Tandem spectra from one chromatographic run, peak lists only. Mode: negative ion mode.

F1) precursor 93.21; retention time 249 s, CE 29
mz	62.04	92.82
Relative	1	100

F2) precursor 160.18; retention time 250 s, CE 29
mz	159.09	160.07
Relative	100	14

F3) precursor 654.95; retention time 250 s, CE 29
mz	327.16	493.44	609.58
Relative	100	1	1

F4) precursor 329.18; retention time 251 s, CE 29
mz	171.01	172.04	194.09	209.26	210.15	211.04	212.06	213.06	221.11	222.17	228.31	229.16	230.11	231.14	239.07	240.10	248.20	274.10	292.26	293.32	310.19	311.23
Relative	19	14	5	10	17	23	47	5	8	17	5	47	100	13	7	16	7	7	90	10	31	5

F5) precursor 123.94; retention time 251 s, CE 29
mz	59.81	61.66	78.61	79.51	90.70	92.91	94.86	104.08	104.90	106.13	123.81
Relative	6	65	6	37	10	3	1	5	7	2	100

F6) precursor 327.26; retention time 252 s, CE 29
mz	155.10	165.07	171.01	172.00	185.10	193.10	197.20	201.12	208.96	211.01	221.10	227.10	229.00	230.18	239.14	247.23	273.15	291.16	292.23	307.28	309.22	310.20
Relative	7	4	100	7	4	4	3	14	9	28	11	3	68	6	15	7	6	69	12	4	40	8

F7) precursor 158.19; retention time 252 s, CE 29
mz	157.12	158.13
Relative	14	100

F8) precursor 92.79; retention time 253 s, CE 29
mz	91.96	92.85
Relative	16	100

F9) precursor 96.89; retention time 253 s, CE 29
mz	52.77	68.95	96.74
Relative	3	1	100

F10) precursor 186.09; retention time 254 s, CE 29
mz	90.07	90.74	91.90	92.83	115.82	116.78	121.95	122.99	123.98	125.02	134.80	140.86	146.02	146.93	147.94	148.97	154.92	165.93	166.90	168.07	168.99	185.99
Relative	12	13	25	16	10	13	14	13	45	32	10	16	9	46	30	17	11	43	100	49	8	9

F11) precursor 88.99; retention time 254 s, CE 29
mz	74.94	88.81
Relative	1	100

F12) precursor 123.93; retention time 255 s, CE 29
mz	59.86	61.66	79.12	79.84	90.72	91.89	94.95	104.35	105.19	105.92	107.74	123.88
Relative	12	94	15	44	4	1	4	19	4	2	3	100

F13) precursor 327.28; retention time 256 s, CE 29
mz	137.07	155.07	171.06	172.11	183.00	200.16	200.95	202.02	209.06	211.10	213.17	221.04	229.11	230.19	239.22	247.15	273.16	291.10	292.23	307.44	309.12	310.24
Relative	2	1	100	7	2	2	28	2	2	6	9	3	12	1	6	3	6	31	6	2	56	6

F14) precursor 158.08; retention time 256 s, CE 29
mz	157.03	157.98
Relative	13	100

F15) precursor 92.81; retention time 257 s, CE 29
mz	60.90	92.78
Relative	1	100

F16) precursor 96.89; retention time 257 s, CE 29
mz	51.93	52.83	96.72
Relative	1	2	100

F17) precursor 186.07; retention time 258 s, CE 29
mz	90.83	91.69	92.82	115.87	116.85	121.89	122.77	123.90	124.95	134.48	135.70	140.77	141.96	145.90	146.89	147.93	148.90	154.31	154.96	165.88	166.96	167.87
Relative	24	15	25	13	13	19	11	34	24	8	7	24	8	11	43	33	8	8	10	41	100	45

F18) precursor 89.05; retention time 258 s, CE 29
mz	87.64	88.73
Relative	17	100

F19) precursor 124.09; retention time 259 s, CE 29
mz	59.86	61.07	61.73	79.14	79.76	80.88	90.85	93.07	96.95	103.60	104.90	123.75
Relative	10	7	90	13	65	7	12	3	7	5	12	100

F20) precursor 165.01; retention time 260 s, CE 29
mz	60.80	73.67	74.84	75.77	86.88	90.66	92.20	92.83	100.80	101.79	102.78	118.86	120.92	132.95	134.04	135.79	136.93	146.89	147.91	148.97	149.91	164.85
Relative	9	26	11	10	18	10	8	30	26	29	18	9	25	32	11	33	96	100	10	70	11	35

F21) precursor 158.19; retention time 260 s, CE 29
mz	157.09	158.12
Relative	17	100

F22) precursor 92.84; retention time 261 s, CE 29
mz	73.98	92.73
Relative	1	100

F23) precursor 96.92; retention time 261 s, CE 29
mz	52.62	96.69
Relative	2	100

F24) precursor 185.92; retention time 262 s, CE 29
mz	90.82	91.77	92.95	115.95	116.93	121.78	122.75	123.83	124.86	134.92	139.97	140.91	145.72	146.81	147.83	148.85	154.95	165.18	165.98	166.92	167.89	185.88
Relative	20	25	26	25	19	25	22	35	20	13	12	27	24	54	53	14	15	11	52	100	69	11

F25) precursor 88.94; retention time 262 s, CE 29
mz	87.88	88.74
Relative	21	100

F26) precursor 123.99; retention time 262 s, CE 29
mz	58.71	59.67	61.74	79.58	80.87	90.63	95.01	103.96	104.94	123.73
Relative	3	9	100	70	2	10	1	6	20	96

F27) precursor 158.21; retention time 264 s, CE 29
mz	156.96	158.01
Relative	18	100

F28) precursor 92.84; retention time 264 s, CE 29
mz	72.90	73.88	74.94	92.75
Relative	1	1	1	100

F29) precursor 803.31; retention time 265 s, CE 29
mz	727.47	771.34	772.35
Relative	2	100	9

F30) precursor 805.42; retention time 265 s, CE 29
mz	727.56	728.54	771.53	772.40	773.42
Relative	2	1	100	51	13

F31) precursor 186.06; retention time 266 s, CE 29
mz	89.89	90.92	91.84	92.96	115.88	116.95	121.94	122.82	123.91	124.96	134.97	140.93	142.89	145.81	146.92	147.90	148.93	153.89	154.88	165.90	166.92	167.80
Relative	6	16	27	18	12	12	14	12	29	36	7	20	6	13	43	37	10	10	8	34	100	43

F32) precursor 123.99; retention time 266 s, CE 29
mz	59.82	61.66	79.11	79.82	90.80	91.92	92.92	94.92	96.70	103.87	104.88	123.77
Relative	10	85	25	50	13	4	1	1	4	2	11	100

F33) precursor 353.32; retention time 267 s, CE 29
mz	122.94	124.84	125.90	136.89	138.94	151.02	153.09	162.90	177.07	193.12	194.94	196.01	203.11	212.90	221.20	238.96	273.16	291.20	309.16	310.27	335.13	336.15
Relative	1	98	5	19	3	12	8	2	5	5	92	5	6	2	8	6	3	9	100	9	10	2

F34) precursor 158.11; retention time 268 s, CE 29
mz	113.01	158.06
Relative	1	100

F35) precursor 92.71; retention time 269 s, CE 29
mz	71.98	73.05	73.92	92.80
Relative	1	1	1	100

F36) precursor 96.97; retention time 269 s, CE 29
mz	52.66	96.74
Relative	3	100

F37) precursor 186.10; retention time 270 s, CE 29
mz	90.74	91.76	92.75	115.77	116.82	121.85	122.92	123.83	124.96	135.00	135.80	140.89	141.91	143.02	145.96	146.87	147.89	149.00	154.94	165.91	166.85	168.04
Relative	15	18	18	8	11	13	15	33	38	7	9	20	7	7	9	42	41	12	9	28	100	49

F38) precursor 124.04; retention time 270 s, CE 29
mz	59.85	61.60	79.62	80.86	90.67	92.72	96.82	104.73	106.57	123.86
Relative	10	49	45	3	11	3	6	5	5	100

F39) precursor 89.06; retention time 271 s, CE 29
mz	87.83	88.67
Relative	19	100

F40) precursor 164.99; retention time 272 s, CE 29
mz	59.41	60.73	73.77	74.87	86.78	92.86	99.79	100.92	101.82	119.90	120.94	131.83	132.89	133.91	135.91	136.98	146.23	146.90	147.78	148.93	149.91	164.87
Relative	8	14	17	25	14	27	9	24	30	8	28	13	61	11	25	100	8	79	14	85	14	32

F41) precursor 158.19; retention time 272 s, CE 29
mz	112.98	158.10
Relative	1	100

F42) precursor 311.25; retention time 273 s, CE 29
mz	267.11	268.16	292.29	293.07	294.21
Relative	82	12	8	100	21

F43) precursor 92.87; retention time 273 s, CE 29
mz	91.75	92.76
Relative	15	100

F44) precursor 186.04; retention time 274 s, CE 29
mz	90.83	91.80	92.80	115.80	116.97	121.79	122.89	123.93	125.04	135.13	140.25	140.89	141.93	145.94	146.91	147.99	148.97	154.99	165.98	166.81	167.97	185.92
Relative	19	21	20	22	11	19	18	39	28	9	9	24	10	14	47	47	22	15	50	100	56	13

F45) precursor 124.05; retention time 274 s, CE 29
mz	59.73	61.76	79.65	80.84	90.59	91.44	96.68	103.93	104.88	123.83
Relative	13	71	50	3	7	3	6	5	11	100

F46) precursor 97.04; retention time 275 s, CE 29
mz	52.75	64.91	96.73
Relative	4	1	100

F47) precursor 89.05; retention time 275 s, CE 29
mz	87.90	88.78
Relative	25	100

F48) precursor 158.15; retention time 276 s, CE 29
mz	157.00	157.99
Relative	27	100

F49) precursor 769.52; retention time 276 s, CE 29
mz	248.90	501.39	502.45	519.48	520.76	523.49	561.49	562.67	613.92	635.05	649.55	650.24	724.76	725.85	727.14	729.08	738.35	739.81	750.36	751.45	752.51	753.48
Relative	4	31	14	100	45	7	7	7	4	5	4	5	11	13	7	5	7	11	4	34	36	5

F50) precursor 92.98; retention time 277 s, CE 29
mz	62.06	71.94	74.00	92.80
Relative	1	1	1	100

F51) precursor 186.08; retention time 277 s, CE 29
mz	90.68	91.79	92.84	115.90	116.95	121.82	122.97	124.04	124.92	134.88	135.80	141.02	141.99	145.83	146.94	147.97	148.93	154.99	165.75	166.91	167.91	186.16
Relative	19	22	19	13	10	13	8	27	31	7	7	19	6	9	37	42	11	10	26	100	51	18

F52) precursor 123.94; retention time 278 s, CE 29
mz	59.76	61.67	79.01	79.79	90.71	96.91	103.98	104.92	106.00	108.98	123.86
Relative	11	47	13	34	8	5	2	10	3	3	100

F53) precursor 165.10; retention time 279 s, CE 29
mz	60.77	73.92	74.84	75.82	86.73	92.85	99.72	100.80	101.89	102.89	119.05	120.81	131.77	132.97	133.93	136.13	136.96	146.90	148.12	148.81	149.97	164.85
Relative	11	27	20	10	16	30	16	26	14	12	9	27	8	39	24	30	100	82	22	78	9	41

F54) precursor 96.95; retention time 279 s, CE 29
mz	52.65	68.94	96.64
Relative	2	1	100

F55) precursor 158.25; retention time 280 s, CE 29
mz	112.87	128.84	157.97
Relative	1	1	100

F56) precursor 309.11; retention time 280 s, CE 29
mz	211.08	291.11
Relative	14	100

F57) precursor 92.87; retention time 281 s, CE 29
mz	91.84	92.76
Relative	15	100

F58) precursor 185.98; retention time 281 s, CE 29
mz	89.84	90.77	91.81	92.88	110.86	115.82	116.83	121.79	122.84	123.90	124.95	134.90	140.89	145.90	146.92	147.96	149.04	154.92	165.90	166.90	167.90	186.09
Relative	11	20	27	16	6	16	12	17	19	31	23	11	18	12	37	37	10	10	38	100	46	7

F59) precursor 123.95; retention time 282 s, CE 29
mz	59.75	61.75	79.63	80.55	90.79	94.10	94.88	96.87	104.85	107.96	123.84
Relative	12	56	50	4	12	1	3	4	7	1	100

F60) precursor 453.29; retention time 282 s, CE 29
mz	142.81	148.86	150.94	160.96	165.03	178.94	203.10	217.17	218.10	273.18	274.19	275.20	291.21	292.23	293.32	301.03	333.34	335.44	435.36	438.37	439.30	453.33
Relative	20	6	19	22	5	46	6	4	8	56	7	6	100	15	16	18	13	4	31	29	5	11

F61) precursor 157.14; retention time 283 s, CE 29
mz	112.02	112.99	139.02	157.01
Relative	1	2	1	100

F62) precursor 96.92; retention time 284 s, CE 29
mz	52.76	96.64
Relative	2	100

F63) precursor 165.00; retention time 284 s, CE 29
mz	73.74	74.85	75.85	92.79	99.93	100.88	101.89	102.87	119.02	120.10	120.99	132.78	133.91	134.91	135.83	136.92	146.11	146.91	148.30	148.91	149.80	165.05
Relative	35	19	11	36	9	23	29	14	12	11	33	41	14	9	31	100	14	81	27	75	11	43

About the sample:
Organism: Nicotiana tabacum
Material: leaf
Strain: White Burley
Method: LC-MS negative ion mode, Thermo LTQ
Data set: M-CMV infected Nicotiana tabacum
Repository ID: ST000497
